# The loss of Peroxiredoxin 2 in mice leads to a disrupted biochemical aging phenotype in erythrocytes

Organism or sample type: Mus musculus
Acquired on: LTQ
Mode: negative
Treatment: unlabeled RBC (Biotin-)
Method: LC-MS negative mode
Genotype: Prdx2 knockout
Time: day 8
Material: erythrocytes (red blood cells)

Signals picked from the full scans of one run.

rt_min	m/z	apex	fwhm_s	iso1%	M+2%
5.90	463.8	7.9e3	4	-	-
5.90	812.6	7.6e3	6	60	-
5.90	687.5	4.1e3	5	-	-
5.90	881.5	4.0e3	3	-	-
5.91	228.4	1.2e4	9	-	-
5.91	155.1	1.1e4	19	-	-
5.91	574.6	8.7e3	4	-	-
5.91	432.5	5.2e3	5	-	-
5.91	656.7	4.6e3	2	-	-
5.91	733.6	4.5e3	12	-	-
5.91	466.5	3.4e3	4	-	-
5.91	890.4	3.3e3	4	-	-
5.91	250.3	1.1e4	9	-	-
5.91	464.5	8.5e3	10	-	-
5.91	676.7	7.0e3	3	-	-
5.91	356.2	5.9e3	6	-	-
5.91	818.0	4.6e3	2	-	-
5.91	896.4	4.3e3	4	-	-
5.91	438.4	4.3e3	7	-	-
5.92	396.6	1.3e4	10	-	-
5.92	854.3	8.7e3	5	-	-
5.92	389.2	6.4e3	5	-	-
5.92	394.4	5.7e3	5	-	-
5.92	844.7	4.9e3	4	-	-
5.92	274.3	4.4e3	5	-	-
5.92	607.7	4.2e3	3	-	-
5.92	202.3	4.1e3	11	-	-
5.92	308.3	3.7e3	2	-	-
5.92	483.2	3.3e3	2	-	-
5.92	716.6	2.9e3	2	-	-
5.93	862.1	1.6e4	7	-	-
5.93	822.3	1.2e4	12	-	-
5.93	828.3	7.6e3	8	84	-
5.93	358.1	5.6e3	8	-	-
5.93	370.4	5.4e3	5	-	-
5.93	387.2	4.6e3	4	-	-
5.93	730.9	4.6e3	3	-	-
5.93	622.7	4.4e3	19	-	-
5.93	879.9	4.3e3	3	-	-
5.93	371.3	4.1e3	3	-	-
5.94	460.5	1.6e4	3	47	-
5.94	855.8	1.3e4	4	-	-
5.94	383.4	6.3e3	3	-	-
5.94	575.5	5.6e3	3	-	-
5.94	723.9	4.6e3	5	-	-
5.94	932.0	3.9e3	4	-	-
5.94	725.7	3.0e3	3	-	-
5.94	337.4	1.2e4	3	-	-
5.94	397.7	9.7e3	6	-	-
5.94	354.8	9.3e3	2	35	-
5.94	794.4	8.8e3	12	54	-
5.94	302.4	8.4e3	7	-	-
5.94	810.4	6.2e3	7	-	-
5.94	920.1	5.8e3	8	-	-
5.94	669.5	4.2e3	4	-	-
5.94	750.5	4.1e3	4	-	-
5.94	426.5	4.0e3	4	-	-
5.94	624.7	3.4e3	10	-	-
5.95	373.1	1.5e4	6	-	-
5.95	210.2	1.2e4	5	-	-
5.95	201.2	1.0e4	20	-	-
5.95	348.4	7.3e3	5	-	-
5.95	393.7	6.8e3	5	-	-
5.95	747.1	5.3e3	3	-	-
5.95	329.8	5.2e3	5	-	-
5.95	430.3	4.6e3	4	-	-
5.95	693.0	4.2e3	2	-	-
5.95	369.4	4.2e3	10	-	-
5.95	424.5	3.3e3	3	-	-
5.95	947.6	1.8e3	3	-	-
5.96	708.8	9.6e3	7	-	-
5.96	375.2	8.7e3	15	-	-
5.96	667.1	8.1e3	5	-	-
5.96	262.3	6.1e3	9	-	-
5.96	893.9	5.3e3	5	-	-
5.96	411.4	5.1e3	3	-	-
5.96	441.8	4.6e3	4	-	-
5.96	306.6	4.1e3	4	-	-
5.96	386.2	2.7e3	2	-	-
5.96	638.5	1.2e4	5	-	-
5.96	877.7	9.0e3	14	-	-
5.96	720.6	7.7e3	6	-	-
5.96	338.4	5.5e3	5	-	-
5.96	429.2	5.1e3	5	-	-
5.96	421.6	4.9e3	6	-	-
5.96	272.3	4.6e3	4	-	-
5.96	291.4	4.5e3	4	-	-
5.96	468.3	2.9e3	4	-	-
5.96	532.7	2.5e3	3	-	-
5.97	354.4	1.1e4	3	-	-
5.97	678.9	8.0e3	7	-	-
5.97	694.8	8.0e3	4	-	-
5.97	695.7	7.0e3	7	-	-
5.97	222.2	6.5e3	5	-	-
5.97	265.2	6.1e3	3	-	-
5.97	723.5	6.0e3	3	-	-
5.97	370.9	5.9e3	5	-	-
5.97	382.5	4.8e3	6	-	-
5.97	323.4	4.6e3	5	-	-
5.97	479.3	4.3e3	5	-	-
